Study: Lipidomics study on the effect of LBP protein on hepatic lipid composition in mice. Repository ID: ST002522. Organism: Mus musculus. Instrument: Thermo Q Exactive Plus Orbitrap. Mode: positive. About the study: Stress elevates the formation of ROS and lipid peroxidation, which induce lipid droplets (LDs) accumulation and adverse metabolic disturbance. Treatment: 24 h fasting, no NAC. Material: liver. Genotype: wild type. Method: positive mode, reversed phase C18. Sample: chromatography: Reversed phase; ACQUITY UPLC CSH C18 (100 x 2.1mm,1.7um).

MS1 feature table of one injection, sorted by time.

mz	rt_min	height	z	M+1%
1530.4469	19.40	1.8e6	1	56
1595.4900	19.42	1.1e7	1	125
1661.5374	19.42	6.4e6	1	133
279.1584	19.42	5.6e5	-	-
1569.4754	19.44	1.1e7	1	124
878.9157	19.49	8.6e5	-	-
1663.5536	19.58	2.8e6	1	113
1598.5104	19.58	1.5e6	-	-
383.3297	19.58	1.1e6	-	-
877.7232	19.58	5.8e5	-	-
876.6992	19.58	5.0e5	-	-
1637.5373	19.60	2.0e6	1	128
1729.6019	19.60	1.1e6	1	117
338.3407	19.65	7.6e5	1	29
879.8975	19.67	5.5e5	-	-
891.8187	19.69	9.0e5	-	-
876.8411	19.69	6.6e5	-	-
337.2727	19.69	4.7e5	-	-
920.7691	19.71	6.0e6	-	-
923.7865	19.71	5.8e6	-	-
871.7567	19.71	3.4e6	-	-
946.7848	19.71	3.1e6	1	73
847.7561	19.71	3.1e6	-	-
894.7531	19.71	2.6e6	1	63
636.5554	19.71	2.6e6	-	-
949.8028	19.71	2.3e6	-	-
844.7386	19.71	2.1e6	1	47
944.7701	19.71	2.1e6	-	-
820.7365	19.71	1.3e6	-	-
612.5550	19.71	9.1e5	-	-
611.5432	19.71	9.0e5	-	-
904.7473	19.71	7.1e5	-	-
860.7700	19.71	7.0e5	1	79
890.7707	19.71	6.8e5	-	-
869.7417	19.71	6.7e5	-	-
876.8995	19.71	6.5e5	1	53
972.7969	19.71	6.2e5	1	59
818.7199	19.71	6.1e5	-	-
217.1066	19.73	8.4e5	-	-
301.2250	19.73	7.2e5	-	-
892.8305	19.76	1.6e6	-	-
918.8469	19.78	1.7e6	-	-
878.7135	19.78	7.1e5	1	56
1706.6016	19.78	5.7e5	-	-
764.5727	19.80	2.7e6	-	-
751.5604	19.91	5.1e5	-	-
894.8426	19.91	4.9e5	-	-
765.5759	19.93	1.5e6	-	-
876.6994	20.04	5.0e5	-	-
920.8614	20.06	3.0e6	-	-
893.8340	20.08	1.0e6	-	-
878.7335	20.13	8.7e5	-	-
879.8956	20.20	6.5e5	-	-
878.9129	20.22	1.1e6	1	55
876.8763	20.22	7.3e5	1	58
228.1045	20.24	6.9e5	-	-
210.0791	20.33	9.1e5	-	-
917.8308	20.33	8.0e5	-	-
262.0496	20.33	5.0e5	-	-
290.2681	20.33	5.0e5	-	-
885.7771	20.35	1.3e6	-	-
881.7533	20.39	4.1e6	1	62
911.7988	20.39	4.9e5	-	-
857.7519	20.41	4.9e5	-	-
758.5681	20.44	4.3e6	1	41
806.5680	20.44	4.1e6	1	59
782.5677	20.44	2.8e6	1	51
786.5990	20.44	2.5e6	1	46
950.8138	20.44	2.5e6	-	-
760.5821	20.44	2.2e6	1	44
810.5993	20.44	2.0e6	1	55
952.8285	20.44	1.7e6	-	-
1467.0033	20.44	1.4e6	1	87
834.5997	20.44	1.2e6	1	56
769.5547	20.44	1.2e6	1	26
855.7385	20.44	1.1e6	-	-
815.6978	20.44	8.4e5	1	68
813.6837	20.44	7.4e5	1	69
890.7712	20.44	6.4e5	-	-
974.8142	20.44	6.3e5	1	71
600.5052	20.44	6.1e5	-	-
978.8433	20.44	5.9e5	1	45
787.6660	20.44	5.8e5	1	47
916.7932	20.44	5.3e5	-	-
744.5517	20.44	5.2e5	-	-
888.7579	20.44	5.1e5	-	-
734.5677	20.44	5.1e5	1	38
496.3387	20.44	5.0e5	-	-
977.8327	20.44	5.0e5	-	-
932.7825	20.44	4.9e5	1	78
821.7397	20.44	4.9e5	-	-
853.7252	20.46	7.9e5	1	54
907.7672	20.46	7.8e5	1	63
899.7416	20.48	2.6e6	1	51
880.7451	20.48	1.5e6	-	-
232.1152	20.48	1.3e6	1	10
897.7269	20.50	2.3e6	1	60
226.9511	20.64	9.9e5	-	-
872.7698	20.76	1.1e7	1	57
898.7836	20.76	1.1e7	1	60
